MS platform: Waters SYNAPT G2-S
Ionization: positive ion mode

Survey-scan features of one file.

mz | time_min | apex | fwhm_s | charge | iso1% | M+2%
151.097 | 10.65 | 5.5e2 | 27 | - | - | -
886.732 | 10.65 | 4.1e2 | 10 | - | - | -
618.569 | 10.65 | 3.9e2 | 7 | - | - | -
819.616 | 10.65 | 3.9e2 | 5 | 1 | 62 | -
820.572 | 10.65 | 3.7e2 | 5 | - | - | -
600.518 | 10.65 | 3.6e2 | 10 | - | - | -
130.967 | 10.65 | 3.6e2 | 32 | - | - | -
731.586 | 10.65 | 3.4e2 | 15 | - | - | -
605.392 | 10.65 | 3.3e2 | 20 | - | - | -
640.585 | 10.65 | 3.2e2 | 20 | - | - | -
910.794 | 10.65 | 2.9e2 | 5 | - | - | -
175.134 | 10.65 | 2.4e2 | 5 | - | - | -
402.241 | 10.65 | 2.3e2 | 8 | - | - | -
596.511 | 10.67 | 1.2e3 | 4 | - | - | -
891.586 | 10.67 | 8.2e2 | 5 | - | - | -
591.498 | 10.67 | 3.5e2 | 16 | - | - | -
615.389 | 10.67 | 3.4e2 | 10 | - | - | -
627.478 | 10.67 | 2.9e2 | 6 | - | - | -
704.548 | 10.67 | 2.8e2 | 16 | - | - | -
756.633 | 10.67 | 2.3e2 | 5 | - | - | -
736.559 | 10.67 | 2.2e2 | 6 | - | - | -
455.314 | 10.69 | 1.2e3 | 14 | 1 | 25 | -
820.650 | 10.69 | 4.4e2 | 75 | - | - | -
864.682 | 10.69 | 3.9e2 | 11 | - | - | -
692.493 | 10.69 | 3.4e2 | 30 | - | - | -
603.539 | 10.69 | 3.1e2 | 8 | - | - | -
658.510 | 10.69 | 3.0e2 | 7 | - | - | -
776.620 | 10.69 | 3.0e2 | 24 | - | - | -
664.508 | 10.69 | 2.9e2 | 6 | - | - | -
724.609 | 10.69 | 2.5e2 | 7 | - | - | -
313.277 | 10.69 | 2.4e2 | 11 | - | - | -
732.501 | 10.70 | 4.4e2 | 11 | - | - | -
659.485 | 10.70 | 3.5e2 | 6 | - | - | -
785.598 | 10.70 | 3.4e2 | 7 | - | - | -
600.469 | 10.70 | 2.8e2 | 17 | - | - | -
231.253 | 10.70 | 2.8e2 | 9 | - | - | -
619.525 | 10.70 | 2.7e2 | 9 | - | - | -
686.553 | 10.70 | 2.7e2 | 11 | - | - | -
706.549 | 10.70 | 2.6e2 | 18 | - | - | -
627.662 | 10.70 | 2.1e2 | 9 | - | - | -
